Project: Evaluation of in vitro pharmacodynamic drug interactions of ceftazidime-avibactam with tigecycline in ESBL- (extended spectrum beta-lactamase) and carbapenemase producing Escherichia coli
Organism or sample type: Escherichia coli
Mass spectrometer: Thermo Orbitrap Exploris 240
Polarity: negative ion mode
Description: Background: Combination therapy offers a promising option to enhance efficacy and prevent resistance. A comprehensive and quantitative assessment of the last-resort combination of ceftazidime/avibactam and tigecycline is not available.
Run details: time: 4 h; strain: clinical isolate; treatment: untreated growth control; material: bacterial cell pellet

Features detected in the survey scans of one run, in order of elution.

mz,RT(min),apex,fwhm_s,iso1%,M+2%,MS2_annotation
106.0412,0.03,1.3e7,3,-,-,C5H4N3-
106.0412,0.06,1.2e7,2,-,-,C5H4N3-
73.0295,0.07,3.3e6,8,-,-,
60.0173,0.07,2.6e6,8,-,-,
106.0412,0.11,1.4e7,3,-,-,C5H4N3-
83.0251,0.11,3.0e6,8,-,-,C3H3N2O-
61.9884,0.13,2.6e6,5,-,-,
61.9885,0.19,2.6e6,3,-,-,
60.0172,0.19,2.6e6,4,2,-,
106.0411,0.20,9.6e6,4,-,-,C5H4N3-
83.0251,0.25,2.9e6,3,-,-,C3H3N2O-
60.0173,0.25,2.6e6,6,-,-,
65.0146,0.28,2.9e6,7,-,-,
83.0251,0.28,2.4e6,2,-,-,C3H3N2O-
73.0295,0.29,3.6e6,7,-,-,
73.0296,0.31,3.6e6,2,-,-,
61.9884,0.35,2.9e6,4,-,-,
106.0411,0.38,1.5e7,12,-,-,C5H4N3-
60.0173,0.38,2.6e6,12,-,-,
106.0411,0.40,5.2e6,3,-,-,C5H4N3-
60.0174,0.40,2.6e6,3,-,-,
106.0412,0.45,1.2e7,4,-,-,C5H4N3-
65.0146,0.45,3.4e6,11,-,-,
83.0251,0.45,2.7e6,6,-,-,C3H3N2O-
106.0412,0.47,4.1e6,3,-,-,C5H4N3-
73.0295,0.47,4.1e6,11,-,-,
61.9884,0.48,2.9e6,5,-,-,
73.0296,0.50,4.2e6,3,-,-,
61.9884,0.50,2.4e6,6,-,-,
106.0412,0.52,1.0e7,6,-,-,C5H4N3-
60.0173,0.52,2.6e6,10,-,-,
61.9884,0.52,2.6e6,3,-,-,
73.0296,0.53,4.3e6,3,-,-,
83.0252,0.58,2.4e6,7,-,-,C3H3N2O-
61.9884,0.61,2.2e6,4,-,-,
73.0296,0.64,4.3e6,6,-,-,
109.0408,0.65,2.3e6,6,-,-,C5H5N2O-
61.9884,0.67,2.5e6,4,-,-,
623.5731,0.68,7.2e6,4,38,9,C38H75N2O4-
595.5420,0.69,1.1e7,4,40,8,C36H71N2O4-
473.2829,0.69,7.5e6,6,29,5,C28H42O4P-
106.0412,0.70,2.3e7,3,5,-,C5H4N3-
65.0146,0.70,8.6e6,3,-,-,
367.3587,0.70,6.3e6,4,22,4,
83.0251,0.70,5.8e6,3,-,-,C3H3N2O-
409.4057,0.70,4.5e6,4,26,-,
407.3900,0.70,3.4e6,4,25,-,
365.3431,0.70,3.4e6,4,28,8,
451.4525,0.70,3.4e6,4,28,6,
381.3744,0.70,3.0e6,4,23,-,
493.4993,0.70,2.6e6,3,36,-,
374.2455,0.71,4.8e7,6,22,2,
434.2666,0.71,3.0e7,4,22,3,
390.2405,0.71,1.6e7,5,24,3,C21H32N3O4-
323.2958,0.71,5.3e6,6,22,-,C21H39O2-
205.1599,0.71,5.1e6,4,15,-,
420.2510,0.71,4.5e6,5,21,-,
60.0173,0.71,2.9e6,12,-,-,
339.3272,0.72,3.7e7,4,21,2,
233.1549,0.72,4.1e6,4,15,-,
325.3115,0.73,1.5e7,5,21,3,
248.1657,0.73,3.2e6,4,17,-,
211.1342,0.74,2.3e7,3,10,-,C12H19O3-
311.2958,0.74,1.5e7,4,20,2,
297.2800,0.74,6.5e6,5,21,-,
293.1795,0.74,2.5e6,3,-,-,Myristyl sulfate; C14H30O4S [M-H]-
283.2644,0.75,1.6e8,4,19,1,
325.1845,0.75,4.4e7,4,17,4,C18H29O3S-
339.2003,0.75,3.7e7,4,19,4,
281.2488,0.75,1.8e7,6,19,6,
269.2488,0.75,1.7e7,5,18,1,
239.0599,0.75,4.9e6,4,6,10,
193.0872,0.75,4.3e6,4,12,-,C11H13O3-
319.2315,0.75,2.7e6,5,16,-,C17H35O3S-
265.1480,0.75,2.3e6,4,13,-,
311.1689,0.76,2.3e7,6,16,4,C17H27O3S-
305.2158,0.76,3.9e6,6,18,6,
267.2331,0.76,3.4e6,6,20,-,
118.9043,0.76,2.8e6,9,-,-,
116.9073,0.76,2.3e6,11,-,-,
255.2331,0.77,1.5e8,6,18,1,
241.2175,0.77,1.2e7,6,14,-,
239.2018,0.77,6.5e6,5,15,-,
253.2175,0.77,3.7e6,6,26,29,C16H29O2-
165.0559,0.78,4.7e7,3,11,1,
297.1531,0.79,5.1e6,6,19,6,
291.2001,0.79,2.4e6,6,-,-,C15H31O3S-
227.2019,0.80,8.5e6,5,16,-,
199.0169,0.80,2.9e6,6,9,27,C9H8ClO3-
761.5334,0.81,1.4e7,6,46,13,PG 35:1; C41H79O10P [M-H]-
773.5332,0.81,9.7e6,7,47,15,PG 36:2; C42H79O10P [M-H]-
745.5021,0.81,8.6e6,6,46,-,PG 34:2; C40H75O10P [M-H]-
213.1862,0.81,6.9e6,6,11,-,C13H25O2-
759.5176,0.81,6.2e6,6,46,-,PG 35:2; C41H77O10P [M-H]-
787.5489,0.81,2.9e6,7,49,14,PG 37:2; C43H81O10P [M-H]-
733.5022,0.82,3.1e7,6,42,10,PG 33:1; C39H75O10P [M-H]-
747.5179,0.82,2.6e7,6,46,11,PG 34:1; C40H77O10P [M-H]-
719.4865,0.82,1.8e7,6,40,8,PG 32:1; C38H73O10P [M-H]-
693.4709,0.82,4.7e6,6,37,10,
60.0174,0.82,2.8e6,3,-,-,
